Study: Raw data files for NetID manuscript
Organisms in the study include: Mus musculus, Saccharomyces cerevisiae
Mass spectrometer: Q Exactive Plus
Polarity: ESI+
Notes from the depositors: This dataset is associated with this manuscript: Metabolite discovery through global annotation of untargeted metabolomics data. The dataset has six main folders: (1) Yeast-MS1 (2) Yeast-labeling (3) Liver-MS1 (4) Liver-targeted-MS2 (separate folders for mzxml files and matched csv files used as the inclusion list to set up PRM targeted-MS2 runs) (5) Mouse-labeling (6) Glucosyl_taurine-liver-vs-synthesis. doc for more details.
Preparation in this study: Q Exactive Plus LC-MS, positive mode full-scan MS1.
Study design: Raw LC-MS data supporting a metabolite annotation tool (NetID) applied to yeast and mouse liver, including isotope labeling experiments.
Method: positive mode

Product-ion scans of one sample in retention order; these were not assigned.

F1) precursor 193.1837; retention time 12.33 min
Weak: 74.0785	83.0603	116.0705	156.9906	165.1135	168.0079	170.0235
Medium: 72.0807	115.9640	117.0383	133.9745	157.0977	175.1081
Strong: 134.0810

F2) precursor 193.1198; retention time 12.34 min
Weak: 72.0807	83.0603	89.0709	116.0705	156.9906	168.0079	193.1223
Medium: 115.9640	117.0382	133.9746	157.0977	175.1081
Strong: 134.0811	193.1183

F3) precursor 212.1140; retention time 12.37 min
Medium: 62.9818	91.0542	106.9989	126.0913	130.1226	165.1523	166.0862	167.0701	194.1176
Strong: 74.0785	108.0807	121.0874	150.0322	154.0861

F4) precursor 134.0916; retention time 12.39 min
Weak: 72.0808	80.0494	88.0578	105.0925	106.0651	116.0801	116.1069
Medium: 81.0699	87.0738	87.0819	107.0603
Strong: 86.0964

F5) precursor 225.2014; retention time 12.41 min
Medium: 62.9819	86.0600	100.1121	163.0752	180.1018	201.9295	202.0134	207.1128	208.1179
Strong: 74.0785	84.0808	104.0706	122.0811	184.8888

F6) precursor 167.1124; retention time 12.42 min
Weak: 103.0687	120.1033	120.1114
Medium: 59.0598	78.0460	102.1009	124.0789	149.1097	150.0856
Strong: 77.0701	103.0767	106.0683	121.0792	167.1121

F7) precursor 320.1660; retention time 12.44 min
Weak: 81.0699	96.9951	126.0913	141.0785	182.1177	205.0526	233.0473	320.1696
Medium: 109.0648	137.0597	234.9175
Strong: 128.9534	154.0862	182.0811

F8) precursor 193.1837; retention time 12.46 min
Weak: 72.0807	83.0603	88.0578	113.0804	116.0705	117.0383	128.0994	165.1135
Medium: 115.9640	133.9746	157.0977	175.1081
Strong: 87.0738	134.0811

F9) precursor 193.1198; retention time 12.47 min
Weak: 72.0807	83.0603	88.0578	88.0756	117.0383	128.0994	156.9906
Medium: 115.9640	133.9745	157.0977	175.1082
Strong: 87.0738	134.0810	193.1184

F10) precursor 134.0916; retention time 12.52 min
Weak: 80.0495	88.0578	93.0448	105.0924	106.0651	107.0604	116.0802	116.1070
Medium: 81.0699	87.0738	87.0819
Strong: 86.0964

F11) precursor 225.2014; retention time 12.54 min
Medium: 62.9819	86.0600	87.0634	100.1120	135.0666	163.0753	184.8888	202.0134
Strong: 62.0513	74.0785	84.0808	104.0705	122.0811	180.1018

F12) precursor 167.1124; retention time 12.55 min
Weak: 102.1009	103.0687	104.0526	120.1033	149.1016
Medium: 59.0598	78.0460	124.0789	150.0856
Strong: 77.0701	103.0768	106.0683	121.0792	167.1120

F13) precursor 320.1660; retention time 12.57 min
Weak: 74.0785	81.0699	96.9951	109.0648	122.0810	141.0785	182.1176	183.0845	205.0525	302.1051
Medium: 128.9534	137.0596
Strong: 154.0862	182.0811

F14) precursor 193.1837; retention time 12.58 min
Weak: 69.0699	72.0807	83.0603	101.0709	113.0804	116.0706	117.0383	128.0994
Medium: 87.0738	115.9640	133.9746	157.0977	175.1082
Strong: 134.0811

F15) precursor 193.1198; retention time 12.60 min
Weak: 88.0757	101.0710	115.0542	116.0705	128.0994	168.0079	193.1222
Medium: 87.0738	115.9640	133.9746	157.0977	175.1082
Strong: 134.0811	193.1181

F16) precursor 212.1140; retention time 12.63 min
Medium: 106.9990	118.0958	153.1385	165.1046	194.0812	194.1030	194.1175
Strong: 74.0785	91.0542	108.0807	121.0874	130.1226	147.0940	154.0861

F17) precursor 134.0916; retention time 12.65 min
Weak: 79.0542	80.0495	88.0578	105.0924	106.0651	116.0801
Medium: 81.0699	87.0738	87.0819	107.0603	116.1070	134.0906
Strong: 86.0964

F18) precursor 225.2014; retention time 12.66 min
Medium: 62.9819	87.0634	96.9951	135.0665	163.0752	201.9295
Strong: 62.0513	74.0785	84.0808	86.0600	104.0705	122.0811	180.1018	184.8889

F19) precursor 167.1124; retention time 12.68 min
Weak: 107.0855	150.0549
Medium: 59.0597	120.1033	121.0792	122.0712	124.0789	139.0977	149.0708
Strong: 77.0701	103.0768	106.0683	150.0856	167.1121

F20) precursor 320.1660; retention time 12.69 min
Weak: 91.0542	126.0913	183.0845	205.0526	233.0474	234.9177	320.1701
Medium: 109.0648	122.0811	137.0596	141.0784
Strong: 128.9534	154.0861	182.0811

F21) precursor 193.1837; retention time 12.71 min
Weak: 74.0786	83.0603	113.0805	115.0542	151.1117
Medium: 115.9641	116.0706	128.0995	133.9746	146.0543	157.0977	175.0692	175.1081
Strong: 134.0811

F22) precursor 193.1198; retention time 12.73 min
Weak: 69.0699	113.0804	128.0437
Medium: 72.0807	74.0785	115.9641	116.0705	133.9746	146.0542	157.0977	175.0692	175.1082
Strong: 134.0811	193.1184

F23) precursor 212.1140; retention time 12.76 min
Medium: 120.0807	121.0874	153.1385	166.0861	166.1226	194.1027
Strong: 74.0785	91.0542	106.9990	108.0807	130.1226	147.0940	154.0861	194.1174

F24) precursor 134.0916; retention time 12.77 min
Weak: 72.0808	80.0494	88.0578	105.0924	106.0651	107.0603	116.0801	116.1070
Medium: 81.0699	87.0738	87.0819	134.0906
Strong: 86.0964

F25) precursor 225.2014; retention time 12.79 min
Weak: 87.0633
Medium: 62.0513	62.9819	74.0785	86.0600	132.0751	180.1018	201.9294
Strong: 84.0808	88.0578	104.0706	109.0599	122.0811	184.8889

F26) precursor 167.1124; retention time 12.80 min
Weak: 59.0597	89.0893	132.0750	149.1016
Medium: 106.0683	120.1033	124.0789
Strong: 77.0700	103.0767	150.0855	167.1120

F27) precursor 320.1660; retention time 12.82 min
Weak: 96.9951	109.0648	126.0913	141.0785	183.0651	191.0086	205.0526	234.9177	272.2853	320.1692
Medium: 137.0597
Strong: 128.9534	154.0861	182.0811

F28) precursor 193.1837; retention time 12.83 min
Weak: 113.0804	116.0705	128.0994	146.0364
Medium: 115.9640	117.0382	129.1013	130.1047	133.9745	146.0543	157.0977	175.0691	175.1081
Strong: 134.0811

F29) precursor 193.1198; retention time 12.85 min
Weak: 72.0808	113.0805	146.0365
Medium: 83.0603	115.9640	117.0383	129.1013	133.9746	157.0977	175.1082
Strong: 130.1048	134.0811	175.0692	193.1184

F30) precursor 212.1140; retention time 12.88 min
Weak: 108.0807	145.0783	154.0861	168.1518
Medium: 88.0578	104.1165	118.0876	132.0750	150.1413	151.1253	181.0379
Strong: 74.0785	148.1256	195.1345

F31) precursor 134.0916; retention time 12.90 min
Weak: 72.0808	87.0544	88.0578	105.0925	106.0651	107.0604	116.0802	116.1069
Medium: 81.0699	87.0738	87.0819	134.0906
Strong: 86.0964

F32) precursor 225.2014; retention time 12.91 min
Medium: 62.9819	74.0785	85.0760	86.0600	87.0634	100.1121	109.0600	135.0803	163.0751
Strong: 84.0808	104.0706	122.0811	180.1018	184.8888

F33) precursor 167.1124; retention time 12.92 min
Weak: 59.0597	89.0894	132.0750	149.1016
Medium: 106.0683	120.1033	124.0789
Strong: 77.0700	103.0767	150.0855	167.1120

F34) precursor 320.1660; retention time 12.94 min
Weak: 70.0652	74.0785	81.0698	122.0811	155.0701	177.9762	183.0846	205.0527	233.0473	320.1697
Medium: 109.0648	137.0597
Strong: 154.0861	182.0811

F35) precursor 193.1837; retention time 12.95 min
Medium: 85.0841	86.0874	87.0908	88.0942	113.0804	115.9641	133.9746	146.1189	157.0977	175.1082
Strong: 129.1013	130.1047	134.0811	175.0692

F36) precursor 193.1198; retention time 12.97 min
Medium: 74.0785	85.0841	86.0874	87.0908	88.0942	115.9640	128.0994	157.0977	175.1082
Strong: 129.1013	130.1047	134.0811	175.0692	193.1185

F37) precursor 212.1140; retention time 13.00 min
Weak: 108.0807	147.0940	168.1518
Medium: 104.1165	118.0877	145.0784	150.1413	151.1253	154.0861
Strong: 74.0785	88.0578	132.0750	148.1256	195.1345

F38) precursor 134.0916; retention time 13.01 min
Weak: 85.0662	88.0578	105.0925	106.0651	107.0603	116.0801	116.1070
Medium: 81.0699	87.0819	134.0906
Strong: 86.0964	87.0738

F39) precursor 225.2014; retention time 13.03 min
Medium: 87.0634	96.9951	135.0804	137.0960	176.9692	208.0967	208.1177
Strong: 74.0785	84.0808	86.0600	104.0705	122.0811	163.0752	180.1017

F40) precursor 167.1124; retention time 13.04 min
Weak: 149.0709
Medium: 62.9819	106.0683	107.0855	120.1033	121.0065	122.0098	124.0789	139.0977	144.0324
Strong: 77.0701	103.0768	150.0856	167.1120

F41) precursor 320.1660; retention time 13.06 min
Weak: 70.0651	81.0699	96.9951	110.0712	126.0913	137.0596	183.0843	200.0919	205.0526	233.0473	302.1049
Medium: 109.0648
Strong: 154.0862	182.0811

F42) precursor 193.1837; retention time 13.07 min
Weak: 59.0606	60.0446	87.0738	105.0843	130.0683
Medium: 147.0947
Strong: 88.0577	135.0665	176.0930

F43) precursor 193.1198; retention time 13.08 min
Weak: 59.0606	60.0446	87.0738	105.0843	130.0683
Medium: 147.0948
Strong: 88.0577	135.0665	176.0930	193.1196

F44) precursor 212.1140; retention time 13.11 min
Medium: 91.0542	108.0807	121.0874	135.0665	145.0784	147.0940	148.1257	148.1337	150.1414
Strong: 74.0785	88.0578	132.0751	154.0862	195.1345

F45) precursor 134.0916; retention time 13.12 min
Weak: 58.0654	80.0494	85.0662	105.0924	107.0604	116.0802	116.1070
Medium: 81.0699	87.0544	87.0819	88.0578	134.0907
Strong: 86.0964	87.0738

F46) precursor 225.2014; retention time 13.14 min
Medium: 85.0760	87.0634	135.0804	163.0752	176.9692	208.0967	208.1178
Strong: 74.0785	76.0942	84.0808	86.0600	104.0705	122.0811	180.1017

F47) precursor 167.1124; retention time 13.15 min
Medium: 122.0712	124.0789	149.0709	150.0549
Strong: 62.9819	77.0701	103.0768	107.0855	121.0065	122.0099	139.0977	144.0324	150.0856	167.1119

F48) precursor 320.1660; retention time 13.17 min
Weak: 74.0785	81.0699	96.9951	122.0811	126.0913	205.0526	218.0842	233.0473	261.1254
Medium: 76.0942	109.0648	137.0597
Strong: 154.0862	182.0811

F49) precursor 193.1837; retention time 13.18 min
Weak: 59.0606	60.0446	87.0738	105.0843	130.0683
Medium: 147.0948
Strong: 88.0577	135.0665	176.0930

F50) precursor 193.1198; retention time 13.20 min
Weak: 59.0606	60.0446	87.0738	105.0843	130.0683	175.0692
Medium: 147.0948
Strong: 88.0578	135.0665	176.0930	193.1196

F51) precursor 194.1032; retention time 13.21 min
Weak: 90.0549	147.0940	165.0569	176.0702	176.1069
Medium: 88.0578	102.0549	118.0318	135.0665	148.0966	166.0862	177.0964
Strong: 58.0654	135.0440

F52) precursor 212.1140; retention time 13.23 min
Medium: 74.0785	87.0738	89.0975	91.0542	91.1132	135.1223	147.0940	166.0861	194.1175
Strong: 88.0578	108.0807	132.0751	135.0666	154.0862

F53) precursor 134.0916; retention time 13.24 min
Weak: 72.0808	85.0662	105.0925	107.0603	116.0802	116.1070
Medium: 81.0699	87.0819	88.0578	134.0907
Strong: 86.0964	87.0545	87.0738

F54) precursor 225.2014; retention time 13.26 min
Weak: 176.9692	197.0410
Medium: 62.9819	74.0785	84.0807	86.0600	88.0578	122.0811	135.0665	180.1017
Strong: 90.9766	104.0705	179.0304	207.0253

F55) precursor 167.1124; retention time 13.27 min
Weak: 74.0785	122.0712	150.0548
Medium: 77.0701	102.0734	107.0855	139.0977	144.0324	149.0709	150.1220	167.1118
Strong: 62.9819	89.0975	103.0768

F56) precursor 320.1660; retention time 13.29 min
Weak: 74.0785	81.0699	184.8888	205.0525	217.9912
Medium: 109.0648	126.0913	137.0596	151.0162	180.0145	218.0841	274.9388
Strong: 154.0862	182.0811

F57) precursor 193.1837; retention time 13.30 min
Weak: 59.0606	106.0683	146.0915	152.0737	175.0897
Medium: 105.0650	134.0632	134.0809	147.0948	175.0692
Strong: 87.0544	88.0578	135.0665	176.0930

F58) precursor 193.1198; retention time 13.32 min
Medium: 106.0683	134.0809	146.0914	147.0755	147.0948	152.0737	175.0691
Strong: 87.0544	88.0577	105.0650	134.0632	135.0665	176.0930	193.1192

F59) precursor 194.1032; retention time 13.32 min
Weak: 89.0417	129.0842	130.0683	135.0440	136.0505	158.0825	176.0930
Medium: 147.0948	148.0788	153.0770
Strong: 88.0577	106.0683	135.0665	194.1036

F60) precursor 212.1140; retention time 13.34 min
Medium: 87.0738	91.0542	91.1131	126.0913	165.1045	166.0862	194.1174	195.0614
Strong: 88.0578	89.0975	108.0807	135.1222	148.0521	154.0861

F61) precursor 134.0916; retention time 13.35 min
Weak: 88.0384
Strong: 87.0544	88.0576

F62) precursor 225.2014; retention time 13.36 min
Weak: 61.0591	75.0625	120.1113
Medium: 117.1036	118.0876	118.0957	120.1033	121.0873	164.1126	181.1388
Strong: 74.0785	164.1205	165.1045	208.1296

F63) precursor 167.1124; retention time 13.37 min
Strong: 77.0701	89.0975	101.0418	103.0768	107.0855	121.1011	122.0712	139.0977	144.0324	149.0233	149.0709	149.0822	150.1220	167.1117

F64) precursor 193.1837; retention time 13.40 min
Weak: 105.0650	113.0804	128.0994	144.0944
Medium: 87.0545	134.0632	134.0810	147.0948	157.0977	175.0692	175.1083
Strong: 88.0578	135.0666	176.0931

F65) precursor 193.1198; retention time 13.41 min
Weak: 105.0650	113.0804	128.0995
Medium: 87.0544	134.0632	134.0810	147.0948	157.0977	175.0692	175.1082
Strong: 88.0578	135.0665	176.0931	193.1191

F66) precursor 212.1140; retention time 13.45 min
Weak: 61.0019	91.0542	106.0506	108.0808	130.1227	148.1255	151.0866	165.1047	194.0811	194.1174
Medium: 88.0578	135.0666	154.0862
Strong: 78.0283

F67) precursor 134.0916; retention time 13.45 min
Weak: 88.0384
Strong: 87.0545	88.0577

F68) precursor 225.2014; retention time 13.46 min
Weak: 61.0591	75.0625	120.1114
Medium: 117.1036	118.0876	118.0957	120.1033	121.0873	164.1126	181.1388
Strong: 74.0785	164.1205	165.1045	208.1296

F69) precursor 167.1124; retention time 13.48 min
Weak: 61.0754	76.0207	78.0460	89.0975	91.0316
Medium: 149.0281
Strong: 61.0019	90.0000	120.0299

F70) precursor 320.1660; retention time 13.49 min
Weak: 150.0480	167.0386	184.0652	186.0691
Medium: 78.0283	122.0256	151.0239	152.0931	243.0814
Strong: 80.0240	88.0578	135.0665	169.0344	186.0609

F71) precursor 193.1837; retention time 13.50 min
Medium: 74.0785	83.0603	87.0544	113.0805	128.0995	147.0948	149.0933
Strong: 88.0578	134.0811	135.0666	157.0977	175.0692	175.1083	176.0931

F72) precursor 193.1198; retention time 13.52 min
Medium: 113.0804	128.0994	147.0948	149.0934	176.0761
Strong: 74.0785	88.0578	134.0810	135.0665	157.0977	175.0691	175.1083	176.0931	193.1188

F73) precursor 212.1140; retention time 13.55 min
Weak: 115.0880	166.0862
Medium: 88.0578	91.0542	91.1131	126.0913	130.1226	135.0665	189.0898	194.1174
Strong: 78.0282	108.0807	138.0581	154.0861

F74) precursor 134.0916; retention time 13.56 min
Weak: 86.0964	88.0384
Medium: 87.0737
Strong: 87.0544	88.0577

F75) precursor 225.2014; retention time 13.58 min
Weak: 208.1741
Medium: 117.1037	118.0877	118.0957	120.1034	120.1114	121.0873	164.1125	181.1389	225.2006
Strong: 74.0785	164.1205	165.1046	208.1297

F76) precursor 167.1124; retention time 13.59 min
Medium: 61.0019	90.0000	103.0768	107.0855	120.0840	120.0919	121.0759	144.0324	149.0709	149.0822
Strong: 74.0785	102.0734	118.0877	120.0298

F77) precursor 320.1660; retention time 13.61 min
Weak: 150.0480	167.0385	169.0426	184.0651
Medium: 78.0283	88.0578	122.0256	151.0239	186.0693	243.0813
Strong: 80.0240	135.0665	169.0344	186.0609

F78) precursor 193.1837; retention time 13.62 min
Medium: 132.0670	133.9746
Strong: 74.0785	88.0578	113.0805	128.0994	134.0811	135.0666	149.0935	157.0977	175.0692	175.1083	176.0761	176.0931

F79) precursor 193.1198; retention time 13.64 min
Medium: 144.0750
Strong: 74.0785	88.0578	113.0805	128.0994	134.0811	135.0666	149.0935	157.0977	175.0691	175.1083	176.0760	176.0931	193.1187

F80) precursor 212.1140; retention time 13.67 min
Weak: 78.0460	101.0612	103.0768	115.0485	135.0666	153.0771	177.0681	194.1028
Medium: 88.0578	132.0750	150.0856	176.0922
Strong: 145.0784

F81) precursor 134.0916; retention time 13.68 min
Weak: 87.0818	88.0384	134.0906
Medium: 86.0964
Strong: 87.0544	87.0737	88.0577

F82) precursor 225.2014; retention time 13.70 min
Weak: 61.0591	84.0807
Medium: 117.1036	118.0876	118.0957	120.1033	120.1114	121.0873	164.1125	181.1389
Strong: 74.0785	164.1205	165.1045	208.1296

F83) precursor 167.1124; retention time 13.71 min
Weak: 119.0717	120.0298	120.1033	122.1075	123.0915	139.0977	144.0324
Medium: 120.0919	121.0759
Strong: 74.0785	118.0877

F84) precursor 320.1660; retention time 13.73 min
Weak: 186.0694
Medium: 78.0283	122.0256	151.0239	152.0931	154.0862	167.0386	182.0811	243.0814
Strong: 80.0240	88.0578	135.0666	169.0344	186.0610

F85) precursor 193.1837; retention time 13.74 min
Weak: 88.0578	100.0577	102.0734	103.0768	132.0557	132.0750	134.0811	157.0977
Medium: 131.0717	145.0783	150.0856	175.0889
Strong: 144.0750	149.0822

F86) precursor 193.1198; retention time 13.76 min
Weak: 88.0578	100.0578	102.0734	103.0768	114.0452	132.0557	132.0750	193.1186
Medium: 131.0717	145.0783	150.0856	175.0889
Strong: 144.0750	149.0822

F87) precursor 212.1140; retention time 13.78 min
Weak: 101.0611	103.0768	115.0485	194.1029	212.1133
Medium: 88.0578	150.0856	176.0922
Strong: 132.0750	145.0784

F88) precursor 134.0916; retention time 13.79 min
Weak: 81.0699	87.0819	88.0384	134.0907
Medium: 86.0964	87.0738
Strong: 87.0545	88.0578

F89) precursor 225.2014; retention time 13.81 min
Weak: 62.0513	75.0626	120.1115
Medium: 117.1036	118.0877	118.0958	164.1125	164.1205	181.1389
Strong: 74.0785	120.1033	121.0873	165.1046	208.1296

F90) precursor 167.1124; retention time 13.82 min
Medium: 61.0019	89.9999	107.0855	120.0919	121.0759	122.0712	139.0977	149.0709	149.0961	150.0548	167.1106
Strong: 74.0785	118.0877	120.0298

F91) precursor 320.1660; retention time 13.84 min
Weak: 138.0404
Medium: 78.0283	122.0256	151.0239	152.0931	153.0771	154.0861	243.0814
Strong: 80.0240	88.0578	135.0666	169.0344	182.0811	186.0609
